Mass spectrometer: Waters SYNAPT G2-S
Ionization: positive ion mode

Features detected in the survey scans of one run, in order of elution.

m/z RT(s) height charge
128.953 4 3.0e2 -
194.118 5 3.9e2 -
128.956 6 2.6e2 -
171.151 9 2.4e2 -
128.954 10 3.6e2 -
194.122 11 2.5e2 -
150.114 12 2.6e2 -
149.024 12 2.3e2 -
128.954 13 3.0e2 -
124.024 13 2.7e2 -
128.954 15 2.6e2 -
194.118 16 4.3e2 -
150.115 16 2.5e2 -
136.063 19 2.4e2 -
428.038 20 2.7e2 -
150.113 20 2.5e2 -
183.113 20 2.5e2 -
194.119 21 3.3e2 -
149.023 30 2.2e2 -
171.150 30 2.1e2 -
150.112 33 2.4e2 -
428.037 33 3.0e2 -
111.092 33 2.3e2 -
82.998 35 2.2e2 -
128.954 36 3.1e2 -
124.025 36 2.5e2 -
149.023 37 2.5e2 -
136.063 41 2.4e2 -
183.113 42 2.7e2 -
194.118 42 4.2e2 -
428.036 43 2.9e2 -
128.953 44 3.2e2 -
150.112 44 2.5e2 -
183.115 45 2.8e2 -
280.094 45 2.4e2 -
280.102 46 2.3e2 -
194.117 46 3.7e2 -
124.024 46 2.7e2 -
111.092 49 2.2e2 -
149.023 49 2.2e2 -
194.120 49 4.4e2 -
183.113 49 2.4e2 -
150.112 51 2.6e2 -
183.113 53 2.7e2 -
82.998 54 2.6e2 -
128.953 55 3.3e2 -
149.025 56 2.2e2 -
194.118 59 4.5e2 -
124.025 60 2.8e2 -
171.151 60 2.3e2 -
150.112 61 2.6e2 -
391.555 61 2.3e2 -
128.954 63 2.2e2 -
428.037 64 3.3e2 -
149.023 66 2.2e2 -
150.114 66 2.3e2 -
183.113 69 2.8e2 -
136.063 70 2.2e2 -
111.092 72 3.0e2 -
165.005 72 3.8e2 -
136.063 73 3.0e2 -
124.025 74 2.2e2 -
112.980 75 2.2e2 -
384.568 75 2.2e2 -
124.026 75 2.4e2 -
136.064 80 2.2e2 -
183.114 81 2.8e2 -
150.113 81 2.2e2 -
128.954 82 2.8e2 -
428.039 82 2.5e2 -
124.025 83 3.3e2 -
82.999 84 2.3e2 -
140.002 85 2.2e2 -
136.063 86 2.1e2 -
128.954 89 3.2e2 -
124.025 92 2.6e2 -
140.002 92 2.4e2 -
194.119 92 4.7e2 -
150.113 92 3.0e2 -
214.955 94 2.2e2 -
82.999 94 3.0e2 -
149.024 96 3.3e2 -
111.092 96 2.8e2 -
428.037 96 2.3e2 -
82.998 97 2.4e2 -
124.027 97 2.3e2 -
428.037 98 2.6e2 -
150.113 99 2.7e2 -
124.024 99 2.4e2 -
256.964 101 2.4e2 -
128.955 104 2.5e2 -
124.025 105 3.2e2 -
428.036 107 2.3e2 -
128.952 107 2.4e2 -
122.061 110 2.2e2 -
140.003 110 2.2e2 -
149.024 111 2.3e2 -
150.112 111 2.6e2 -
128.954 111 2.5e2 -
124.024 112 3.9e2 -
428.039 114 2.2e2 -
82.999 114 2.2e2 -
149.024 116 2.2e2 -
140.002 117 3.0e2 -
256.965 118 3.1e2 -
124.024 119 3.2e2 -
150.113 119 2.5e2 -
194.118 120 4.3e2 -
183.113 121 2.2e2 -
150.113 122 2.6e2 -
428.036 123 2.4e2 -
128.954 125 3.5e2 -
136.063 126 2.3e2 -
428.040 127 2.2e2 -
150.111 127 2.1e2 -
149.024 127 2.1e2 -
124.023 129 2.6e2 -
124.025 129 4.5e2 -
136.062 131 3.2e2 -
194.115 131 2.2e2 -
280.096 131 3.7e2 1
150.112 132 2.2e2 -
82.998 132 3.5e2 -
256.964 134 2.8e2 -
149.024 134 2.3e2 -
170.128 134 2.2e2 -
140.002 134 2.7e2 -
111.092 135 2.7e2 -
280.098 136 4.0e2 -
150.112 136 3.5e2 -
256.965 137 3.3e2 -
170.128 137 2.2e2 -
111.092 142 2.3e2 -
128.953 143 3.1e2 -
149.024 143 2.1e2 -
82.998 143 2.9e2 -
256.965 144 4.3e2 -
171.149 144 2.5e2 -
428.038 145 2.4e2 -
140.002 146 2.3e2 -
172.944 146 2.1e2 -
124.024 147 3.8e2 -
194.117 148 4.3e2 -
128.954 148 2.6e2 -
111.091 149 2.4e2 -
183.113 150 2.4e2 -
150.113 150 3.7e2 -
194.120 151 3.5e2 -
194.120 156 2.7e2 -
140.003 156 3.4e2 -
183.115 157 2.3e2 -
256.965 157 3.9e2 -
128.954 158 2.9e2 -
82.998 158 2.6e2 -
136.061 159 2.4e2 -
150.113 159 2.9e2 -
194.119 161 4.1e2 -
124.025 161 5.0e2 -
150.114 162 2.5e2 -
183.112 164 3.2e2 -
124.024 164 2.7e2 -
140.003 165 2.6e2 -
256.965 167 3.1e2 -
82.998 167 3.2e2 -
149.023 168 2.3e2 -
150.113 168 2.8e2 -
194.118 169 4.3e2 -
128.954 170 2.4e2 -
82.998 170 3.3e2 -
140.002 171 2.4e2 -
183.113 172 2.9e2 -
194.121 172 2.6e2 -
111.092 172 2.8e2 -
171.150 175 2.4e2 -
256.965 176 4.7e2 -
140.003 176 2.4e2 -
214.955 176 2.2e2 -
124.025 177 4.2e2 -
150.112 180 2.3e2 -
194.118 180 4.6e2 -
183.114 181 3.0e2 -
140.002 182 2.8e2 -
124.025 182 4.0e2 -
124.026 186 3.7e2 -
128.954 186 2.5e2 -
111.092 187 2.3e2 -
124.024 189 4.1e2 -
183.114 189 2.6e2 -
150.112 190 2.8e2 -
136.062 190 2.7e2 -
128.954 190 2.6e2 -
140.002 192 2.8e2 -
149.023 192 2.2e2 -
82.999 193 2.5e2 -
256.966 193 2.9e2 -
128.955 194 3.5e2 -
124.025 194 4.0e2 -
150.112 194 2.2e2 -
256.965 196 4.0e2 -
256.963 199 3.8e2 -
